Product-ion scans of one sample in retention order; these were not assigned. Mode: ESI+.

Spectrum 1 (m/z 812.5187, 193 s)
87.0426,104
120.0795,115
133.0831,241
172.0761,113
219.1176,94
228.1147,108
233.1603,195
289.0912,103
332.1339,113
347.1118,95
377.2318,117
435.1876,124
511.2368,107
526.1893,98
548.1240,108
630.7490,95
714.8706,113
744.6524,142
803.0214,98
804.4041,110
810.4471,114
812.5194,999

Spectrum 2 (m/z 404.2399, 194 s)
87.0609,99
89.0592,309
102.0648,235
124.0778,135
133.0840,999
174.1140,133
177.1124,489
177.1374,199
187.0998,129
193.0497,988
193.1202,103
195.1222,106
199.1259,111
221.1343,187
227.1279,113
237.0742,481
238.0819,197
243.1492,101
265.1577,160
363.1646,99
387.1631,481
395.2188,256

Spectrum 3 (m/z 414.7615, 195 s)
89.0591,518
102.0685,64
133.0862,999
134.0876,86
166.0902,66
177.1117,800
178.1146,110
188.1041,66
199.1174,92
217.1102,96
221.1356,265
232.1245,104
239.1492,64
243.1557,200
265.1646,193
309.1912,164
384.2283,81
397.2381,112
406.2459,231
406.7478,146
407.2433,80
413.2177,70

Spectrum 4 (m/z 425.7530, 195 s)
89.0586,240
133.0850,999
144.0765,46
155.1021,55
161.1225,43
177.1113,395
178.1161,85
188.1033,85
210.1163,82
219.0647,42
221.1343,73
228.1208,43
254.1402,99
263.1436,47
265.1747,121
406.2559,159
406.7562,65
411.2543,51
414.7604,75
417.2377,300
417.7485,92
418.2453,52

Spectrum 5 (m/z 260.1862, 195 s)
113.0585,149
124.0778,102
130.1179,315
160.0528,33
188.1255,462
206.1424,56
224.1048,77
242.0881,116
242.1825,80
243.0069,45
243.1181,197
244.1419,105
260.1854,999

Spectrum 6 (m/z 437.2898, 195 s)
89.0587,999
117.0888,431
133.0864,506
134.0890,426
155.1062,435
170.1137,395
175.0990,608
177.1127,657
184.0940,400
185.1205,360
195.0671,346
203.0887,377
213.1177,360
222.1406,320
263.1620,449
265.1222,324
301.0800,333
309.1841,320
320.1822,315
338.2316,404
374.1317,315
435.2249,670

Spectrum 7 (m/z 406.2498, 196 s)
89.0621,631
90.0615,165
130.0844,218
133.0845,523
147.1049,182
155.1011,228
173.0953,145
175.0912,130
176.0691,150
177.1125,999
221.1360,309
227.0646,133
237.0604,150
251.0784,137
259.1653,174
309.1287,169
326.2355,133
344.2408,206
345.7173,231
364.0559,133
384.2384,133
406.2489,339

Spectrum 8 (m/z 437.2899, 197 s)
133.0843,359
169.0462,376
175.1284,445
177.1096,605
188.1271,285
191.0251,437
214.1275,394
217.1035,303
221.1274,294
230.1225,311
235.1478,281
269.1869,285
283.3419,281
331.2025,467
349.1765,294
353.2231,337
413.2209,307
427.7020,437
428.7743,307
435.2192,999
435.7156,809
437.2890,320

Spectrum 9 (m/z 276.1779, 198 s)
172.1805,66
181.0817,188
188.0538,221
188.1282,999
204.0710,174
206.1181,141
223.1472,172
232.1719,346
233.1842,180
236.0603,241
240.1752,83
252.0567,160
259.1075,260
259.1294,149
276.1745,714

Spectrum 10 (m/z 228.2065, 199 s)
97.0647,237
105.0701,301
146.9303,262
149.0564,248
156.1407,184
169.0477,142
183.1473,999
193.1626,159
210.1142,262
211.0931,89

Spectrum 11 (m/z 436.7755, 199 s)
87.0395,106
89.0597,999
90.0644,112
102.0749,125
103.0369,226
114.0864,128
124.0798,141
131.0653,181
133.0870,588
155.1012,128
156.0427,93
176.1008,164
177.1139,254
188.1065,115
199.1230,195
228.1197,300
233.0728,228
243.1515,87
252.1774,166
265.1673,157
399.2528,112
435.2366,243

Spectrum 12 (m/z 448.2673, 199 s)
89.0583,203
100.0761,88
133.0843,438
177.1119,175
193.0476,999
194.0510,119
210.1174,104
221.1349,107
237.0763,479
257.0768,70
265.1621,110
283.1753,140
298.1702,86
325.1347,118
377.0412,94
388.0118,90
393.1821,69
417.7361,88
431.1887,413
432.1936,132
439.2513,255
443.2566,72

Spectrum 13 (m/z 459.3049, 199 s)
133.0842,607
133.1047,397
139.0775,360
153.0962,392
163.0912,434
177.1123,443
181.0868,383
265.1675,331
283.1689,364
328.1962,350
330.9057,331
334.2059,378
397.2475,406
431.9917,331
441.2656,420
443.7538,331
450.2258,504
450.4409,448
450.8093,583
451.2903,770
457.2502,999
457.7206,369

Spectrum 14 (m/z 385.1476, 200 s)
170.1184,226
205.1240,251
206.2633,230
237.1092,193
259.1152,158
269.1050,293
274.1620,196
276.1560,205
279.1604,168
290.2024,151
301.1794,186
305.1773,142
313.1871,233
339.2477,196
350.0630,219
350.1834,200
353.2117,270
357.1793,163
369.2084,156
383.1441,175
383.1916,196
385.1469,999

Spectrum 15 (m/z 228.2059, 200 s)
111.0805,253
121.0646,330
149.0658,378
157.1859,382
181.0522,469
183.1493,999
186.9556,272
186.9758,502
191.1047,210
204.9671,368

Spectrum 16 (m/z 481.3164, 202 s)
89.0557,271
103.0372,241
129.0976,241
133.0851,999
177.1126,230
189.1487,205
195.0979,192
211.0796,215
229.1204,185
252.1693,226
254.1952,187
279.1167,198
290.2002,209
301.1278,172
331.1763,190
459.2906,179
461.1826,194
473.3167,235
479.1895,226
479.2500,497
479.7375,597
481.3181,271

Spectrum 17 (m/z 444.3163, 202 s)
84.0775,216
87.0424,175
89.0624,245
133.0874,365
172.1398,186
177.1081,143
217.1828,154
221.1374,222
228.1275,160
230.1205,186
235.1715,205
238.1380,382
267.1180,175
279.0104,160
302.9613,203
390.0631,158
424.1805,237
426.2779,164
427.2953,999
428.2682,177
429.2842,160
444.3127,243

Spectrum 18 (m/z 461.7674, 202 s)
89.0594,850
133.0867,999
134.0770,187
141.0173,187
166.1008,248
177.1115,753
178.1104,225
188.0984,167
191.0896,176
193.0497,893
196.1276,189
210.1102,149
228.1189,762
228.2157,194
257.1341,345
363.0144,151
366.0100,156
405.2473,212
425.2036,266
442.2695,198
459.2914,331
460.2473,203

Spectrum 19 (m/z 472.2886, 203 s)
89.0594,657
102.0534,48
111.0700,48
124.0819,64
133.0847,999
134.0868,77
155.1095,52
161.1143,116
175.0949,55
177.1109,731
199.1217,177
207.1179,63
221.1400,359
239.1432,65
243.1499,174
263.1465,45
265.1649,64
309.1921,149
397.2554,47
412.8001,59
457.2682,79
465.7838,58

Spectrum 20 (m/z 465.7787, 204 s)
103.0291,251
107.0894,227
147.0709,278
165.0723,230
171.9927,259
177.1130,572
193.0502,438
207.0674,216
215.1152,294
221.1475,227
235.1195,240
252.1606,310
268.1966,219
291.1266,251
323.0584,211
348.1718,211
359.0344,283
403.1378,270
405.2425,331
457.2703,222
463.2511,999
464.2482,553

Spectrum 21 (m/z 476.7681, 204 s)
103.0366,520
133.0877,865
169.0959,287
175.0983,681
193.0473,999
219.1457,314
222.1478,620
228.1252,566
235.1145,398
237.1048,352
269.1431,299
275.1356,383
277.1673,310
291.1703,321
295.1772,306
334.6936,325
380.1155,425
459.2599,413
461.2148,459
468.2637,655
469.7413,291
474.3087,593

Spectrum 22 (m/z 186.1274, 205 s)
107.0537,182
130.0848,301
145.1059,189
145.9277,116
145.9553,239
163.1121,999
167.1011,118
168.0884,114
176.9048,99
181.1191,192

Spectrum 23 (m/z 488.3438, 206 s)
89.0587,475
130.0568,163
133.0835,154
134.0479,177
147.0642,152
155.0950,204
175.0940,291
177.1122,235
191.1262,367
193.0496,255
219.1494,170
237.0730,163
272.1707,188
337.2253,343
341.9107,166
424.6835,184
469.2726,172
471.3127,520
472.3342,253
482.1343,170
486.3245,164
488.3398,999

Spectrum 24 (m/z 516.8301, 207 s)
87.0327,101
89.0589,206
133.0846,999
147.1032,139
166.0821,105
175.0975,102
177.1130,558
210.1204,107
210.1427,111
232.1343,239
239.1496,229
242.0748,98
246.1367,106
283.1946,95
367.1974,95
397.4020,104
502.2346,101
505.2939,246
505.7895,118
506.2908,125
509.8358,109
513.8046,132

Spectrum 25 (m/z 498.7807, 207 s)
103.0378,441
117.0562,271
119.0650,237
228.1212,297
232.1264,301
243.1534,468
244.1324,264
245.0880,331
293.1363,488
293.1833,244
334.0345,237
341.1884,281
363.7014,341
390.1557,277
421.6869,250
442.1543,281
464.2831,304
479.2857,271
479.7651,237
481.2661,307
490.2805,261
497.1942,999

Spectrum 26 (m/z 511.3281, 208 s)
89.0583,409
103.0405,243
122.0613,99
124.0822,115
126.0371,109
133.0849,999
177.1116,218
221.1324,97
223.1505,101
235.1210,143
265.1656,156
274.1108,94
282.1147,107
297.1598,122
305.6826,107
308.1214,95
411.2349,119
495.3229,124
502.8102,108
506.2549,142
508.7532,153
509.2762,137

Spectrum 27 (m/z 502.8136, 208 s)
87.0402,298
89.0612,965
103.0407,704
133.0852,999
177.1143,534
191.0372,285
198.1279,282
199.1223,357
206.1366,506
221.1022,267
221.1366,413
233.0858,397
235.1289,301
261.0440,242
263.1042,267
303.1997,298
398.2516,348
439.9244,285
486.3021,338
489.2425,251
494.3018,276
500.3288,289

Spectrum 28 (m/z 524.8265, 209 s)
89.0579,224
103.0393,104
131.0694,65
133.0851,999
133.1675,43
175.0952,67
177.1121,418
197.1323,42
207.1249,58
221.1403,136
232.1338,50
256.1794,47
265.1624,164
309.1892,44
351.2011,58
396.1756,43
397.2450,63
416.2519,46
441.2626,42
523.2859,60
523.3224,53
524.8243,171

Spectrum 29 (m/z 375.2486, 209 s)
89.0570,153
123.0789,110
128.1018,130
170.1139,128
171.1071,110
188.1273,999
188.1739,185
189.1303,187
227.1498,118
227.2444,109
230.1988,161
245.1810,110
281.1036,117
308.2090,120
322.2009,153
329.1867,123
339.1052,113
340.1180,118
341.2131,115
357.2590,195
359.1668,149
375.2452,668

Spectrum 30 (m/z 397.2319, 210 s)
89.0588,95
147.0989,145
171.1199,96
175.1336,94
179.0941,99
207.1361,62
208.1290,82
209.1165,75
209.1347,73
210.0847,95
218.0742,83
276.0511,72
293.0872,67
307.1928,95
379.1817,106
379.2151,82
379.3013,72
380.2314,73
391.7442,70
395.1636,70
395.2097,103
397.2323,999

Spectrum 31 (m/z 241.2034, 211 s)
123.1170,448
135.1145,31
167.0835,59
173.0679,41
185.1168,37
207.1013,26
223.1466,44
241.2041,999

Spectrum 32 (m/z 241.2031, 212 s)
123.1170,388
139.1108,132
158.1507,30
203.1345,104
205.1210,46
222.1497,98
223.1750,107
225.1497,87
241.2021,999

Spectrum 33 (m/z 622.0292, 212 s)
86.1010,44
232.9319,50
245.9361,81
248.1728,46
275.1886,63
287.9454,60
289.9463,51
331.9509,84
352.9486,71
370.9662,50
395.9769,45
434.2102,51
442.2972,44
455.9843,73
480.2192,47
508.2880,46
538.3295,48
540.0086,117
558.0267,60
580.9513,50
620.3857,102
622.0336,999

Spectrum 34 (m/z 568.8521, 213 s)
89.0594,748
133.0837,999
175.0951,88
177.1071,379
178.1134,143
199.1234,106
219.1205,96
221.1375,365
222.1426,74
257.1403,105
265.1646,136
283.1779,84
295.6921,104
317.6955,124
320.6782,93
339.7096,98
353.2186,107
397.2464,119
510.3658,86
560.3381,95
567.2967,220
568.8501,223

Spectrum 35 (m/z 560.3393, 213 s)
87.0463,144
89.0576,369
102.0663,155
103.0786,124
117.0894,174
133.0858,925
143.0680,119
155.0989,176
161.1242,152
171.1208,122
175.0916,131
177.1119,999
215.1142,126
219.1254,140
221.1369,771
235.1500,162
265.1643,346
320.2383,141
355.1437,167
505.2580,153
546.1525,126
553.8388,176

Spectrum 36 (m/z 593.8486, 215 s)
89.0599,161
131.0676,249
133.0843,999
134.0897,93
177.1123,351
178.1195,81
188.1024,99
193.0486,252
199.1338,85
221.1388,97
237.0782,99
266.1728,86
327.2029,145
349.1962,82
353.2222,102
354.1812,85
439.2659,89
482.7268,101
586.8264,87
590.3719,93
590.8513,187
591.3677,90

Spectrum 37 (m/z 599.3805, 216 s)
89.0608,999
106.0500,228
133.0846,686
142.0930,233
147.0618,233
166.0915,249
177.1106,750
187.0684,247
189.1103,247
192.0747,221
199.1086,206
237.0942,372
279.1504,351
291.1176,204
333.2371,206
391.1689,256
528.2159,206
590.8652,425
591.3593,223
597.3027,311
597.6158,223
599.3834,244

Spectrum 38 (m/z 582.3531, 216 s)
87.0412,810
113.0215,375
133.0893,999
148.0899,371
159.1043,428
177.1152,314
193.0428,293
221.1421,578
228.1206,978
240.1277,307
257.1216,285
265.1631,471
283.0989,414
335.0138,296
376.9059,378
404.7635,346
412.8553,293
426.2091,314
491.0573,375
533.2742,328
558.8099,314
579.9728,403

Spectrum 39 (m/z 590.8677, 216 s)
89.0570,712
89.1144,492
133.0822,933
144.0772,403
146.0928,328
177.1124,999
188.1229,384
191.0954,271
193.0440,359
228.1228,564
235.1210,274
251.0473,277
292.1967,334
351.1096,261
416.2567,347
434.2553,271
506.2905,312
560.3198,280
573.3520,369
578.8096,274
588.4170,309
589.2838,470

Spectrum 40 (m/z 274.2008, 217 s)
102.0542,119
144.1530,24
152.1071,25
158.1185,89
170.1182,74
188.1304,352
228.1423,25
233.1575,45
235.0050,49
239.1598,46
256.0919,49
274.2008,999

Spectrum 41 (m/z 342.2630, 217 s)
121.0998,67
140.1429,151
153.0939,61
254.8837,49
270.0435,48
278.2094,63
281.1890,55
291.1369,124
291.1927,49
295.1852,41
309.1752,46
315.1683,57
326.1302,55
326.2131,44
327.1872,80
342.2638,999

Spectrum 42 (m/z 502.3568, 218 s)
87.0466,190
91.0558,204
146.0952,193
228.1192,682
235.1439,199
249.1737,252
255.1630,228
263.1842,299
281.0948,204
293.1886,239
321.1397,213
322.6861,228
327.1938,208
339.0314,250
355.1397,206
438.2651,197
485.3317,913
486.3400,286
494.8050,202
499.2533,272
500.3696,190
502.3561,999

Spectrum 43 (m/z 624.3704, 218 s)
89.0584,489
117.0938,197
133.0848,786
134.0883,145
155.0993,144
177.1109,608
178.1151,156
193.0491,86
199.1241,121
219.1227,88
221.1391,277
325.1344,77
369.1483,81
393.9699,100
415.2761,77
529.3297,78
558.0085,83
607.2935,118
612.8712,75
613.3842,139
622.0295,999
624.3646,84

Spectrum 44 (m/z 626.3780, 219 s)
89.0609,384
133.0852,999
135.1036,187
147.0732,199
155.0990,202
177.1113,367
210.1524,187
221.1351,523
243.1551,255
254.1862,187
283.1750,207
303.1785,192
340.2135,194
380.8840,177
423.2014,206
471.2866,185
534.3217,178
582.3642,282
596.6522,173
623.0380,251
623.1839,163
626.3777,199

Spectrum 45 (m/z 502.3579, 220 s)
99.0439,392
103.0737,385
131.1066,343
133.0859,999
166.0926,430
189.1095,313
191.1252,388
215.1334,287
226.1305,302
242.1345,320
252.1645,362
267.1240,381
267.1717,313
306.6923,343
331.1731,422
443.1990,377
447.2472,313
466.2563,324
483.2763,302
485.3421,977
496.2294,336
499.2660,437

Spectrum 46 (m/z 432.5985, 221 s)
80.0549,235
87.0419,253
89.0569,750
90.0581,163
109.1011,188
117.0925,194
133.0861,604
139.1124,235
155.1019,243
170.1143,160
177.1091,395
188.1365,152
198.1350,173
219.1010,156
228.1202,999
235.1269,165
259.1898,182
291.1258,169
293.2145,241
308.1430,158
413.2407,171
416.2419,205

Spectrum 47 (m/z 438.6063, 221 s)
80.0531,149
89.0587,282
102.0667,152
103.0351,143
131.0706,118
133.0846,999
133.1170,160
134.0916,111
155.0980,346
156.9836,109
166.0879,121
177.1137,270
210.1155,122
221.1374,207
261.1390,124
265.1982,143
305.1558,131
309.1305,127
327.6661,111
360.1340,129
371.2181,117
399.1335,211

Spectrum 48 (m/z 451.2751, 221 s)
89.0591,707
102.0664,65
117.0872,66
124.0802,76
133.0859,999
146.0928,128
155.0959,155
177.1110,519
178.1175,138
188.1062,72
190.1181,122
199.1237,222
221.1464,85
228.1263,126
232.1268,75
237.1057,76
243.1425,119
254.1379,80
265.1603,163
309.1879,122
349.1889,75
415.2473,88

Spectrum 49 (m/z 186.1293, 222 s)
93.0355,125
99.0599,147
113.9009,31
127.0929,362
128.9560,112
142.0839,281
143.0951,200
145.1046,285
146.8733,61
149.0929,120
160.1273,140
163.1114,672
163.9375,136
164.1133,219
168.0887,145
181.9514,156
182.1274,120
186.1255,999

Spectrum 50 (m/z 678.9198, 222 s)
89.0605,431
102.0702,154
113.0563,103
132.0777,105
133.0861,999
162.1249,105
175.0954,162
177.1099,453
178.1162,143
199.1250,111
221.1334,115
230.1574,126
243.1629,129
309.1923,179
354.2186,122
414.7554,120
511.9829,120
555.1514,115
602.6740,126
656.3669,103
677.3505,274
678.9110,713

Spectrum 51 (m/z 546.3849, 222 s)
117.0890,73
133.0862,153
155.9707,60
161.0765,58
178.1114,77
217.1589,61
221.1394,61
228.1151,57
239.1437,82
249.1603,80
250.1648,58
277.2115,59
284.0387,85
321.1299,81
324.1894,69
513.2883,83
529.3663,264
530.3708,149
531.2427,74
531.3674,94
544.3451,68
546.3819,999

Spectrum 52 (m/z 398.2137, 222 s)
131.0693,58
161.0611,68
171.1203,98
210.1090,79
224.1073,77
227.1265,68
230.1270,111
237.0708,78
239.0338,73
271.1354,82
275.2063,76
296.9985,67
312.9995,121
317.1696,159
335.1738,68
347.0949,59
353.1996,79
365.2103,107
370.6791,102
382.2862,81
396.2024,82
398.2116,999

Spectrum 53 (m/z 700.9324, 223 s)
89.0594,392
124.0810,112
133.0847,707
157.0820,109
177.1099,999
181.1388,186
221.1378,179
230.1498,122
239.1711,125
240.1390,115
242.1096,113
265.1633,234
283.1773,113
287.1766,101
309.1863,199
317.1939,130
476.3130,132
525.7305,122
610.7370,115
698.3680,101
699.1051,117
700.9244,379

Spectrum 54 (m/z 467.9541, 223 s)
80.0533,47
89.0593,546
117.0897,85
124.0794,51
131.0698,54
133.0848,999
144.0736,50
146.0936,69
155.0996,135
174.0688,46
175.0955,61
177.1110,490
188.0998,116
199.1232,110
201.1057,61
208.1406,83
221.1382,282
265.1622,113
309.1970,78
327.1914,46
353.2154,78
437.2314,65

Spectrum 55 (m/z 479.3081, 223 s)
89.0584,472
131.0714,183
133.0843,999
134.0894,142
155.0975,180
166.0947,172
177.1110,782
199.0906,80
199.1240,233
211.1194,73
219.1187,115
221.1383,240
243.1570,115
254.1423,155
265.1613,108
283.1732,85
296.2027,74
307.1709,75
309.1932,110
473.3138,103
477.2262,93
477.2587,149

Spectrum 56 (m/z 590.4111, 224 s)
190.1296,82
212.1620,73
235.1492,78
243.1187,73
249.1628,90
278.1727,76
279.1137,81
357.1486,100
383.1426,81
387.1688,73
429.2402,75
465.1465,77
469.2464,109
476.3041,89
545.9243,90
553.3365,75
573.3798,228
574.3654,108
574.3959,137
575.2865,85
588.3297,122
590.4100,999

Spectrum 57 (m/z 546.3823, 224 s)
89.0607,449
132.0126,273
133.0876,794
144.0750,293
147.1043,277
205.1079,303
206.1520,273
229.0728,351
229.1236,482
248.0993,339
311.2013,280
313.0873,273
317.1400,277
327.1624,358
439.2435,329
448.0951,277
464.2850,472
487.1353,273
529.3586,768
530.3231,335
544.3314,491
546.3848,999

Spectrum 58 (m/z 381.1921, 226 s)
133.0984,96
145.1023,151
173.0931,96
173.9917,95
174.0992,115
175.0808,103
191.1062,999
192.1101,402
216.1071,146
219.1062,116
227.1789,94
233.1185,219
289.1778,193
317.1726,246
318.1739,102
319.1909,94
333.1736,97
335.1819,174
336.1906,162
345.1651,482
363.1815,100
381.1950,154

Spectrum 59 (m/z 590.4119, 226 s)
89.0540,230
103.0865,134
148.1045,126
177.1144,218
189.1166,152
237.0698,168
243.1266,131
250.1543,171
277.1511,209
289.0782,128
298.1716,216
301.1427,143
385.1249,132
518.5984,134
553.2616,151
573.3464,152
573.3906,504
575.2321,157
587.3360,140
588.2533,134
588.3990,169
590.4084,999

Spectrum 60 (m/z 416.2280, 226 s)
85.0637,320
151.0590,273
159.1166,379
173.0952,338
173.1167,283
186.0494,324
191.0715,273
191.1061,999
197.0919,269
219.1288,286
226.1033,290
226.1410,256
254.1610,252
273.1849,297
289.1788,460
295.1556,259
301.1288,259
316.2024,361
317.1739,430
335.1915,501
400.7357,297
414.1719,286

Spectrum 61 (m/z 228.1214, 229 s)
131.0825,138
145.9289,112
191.1019,114
194.1188,102
228.1240,999

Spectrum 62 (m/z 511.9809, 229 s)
89.0581,621
103.0436,147
124.0833,171
133.0854,626
134.0901,393
167.1049,147
175.0800,155
177.1114,999
211.0269,124
221.1426,245
223.0357,124
243.1475,204
265.1585,142
270.2478,127
287.1668,180
327.1946,124
343.1584,156
349.1213,132
386.2299,145
415.2791,216
444.2914,124
510.2784,132

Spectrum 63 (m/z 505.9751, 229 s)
89.0600,910
124.0798,243
133.0849,999
134.0898,230
147.0992,212
174.0831,237
177.1140,753
187.0918,243
212.0680,267
217.0509,246
221.1419,421
243.1067,209
243.1608,406
335.1633,212
390.2364,212
398.1194,197
426.9471,200
437.2304,246
465.1030,230
481.2603,304
486.3218,240
504.3069,498

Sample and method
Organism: Homo sapiens
MS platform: maXis
Preparation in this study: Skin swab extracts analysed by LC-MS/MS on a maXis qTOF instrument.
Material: skin swab extract
Dataset: skin swabs
Keywords: skin swabs, lesions
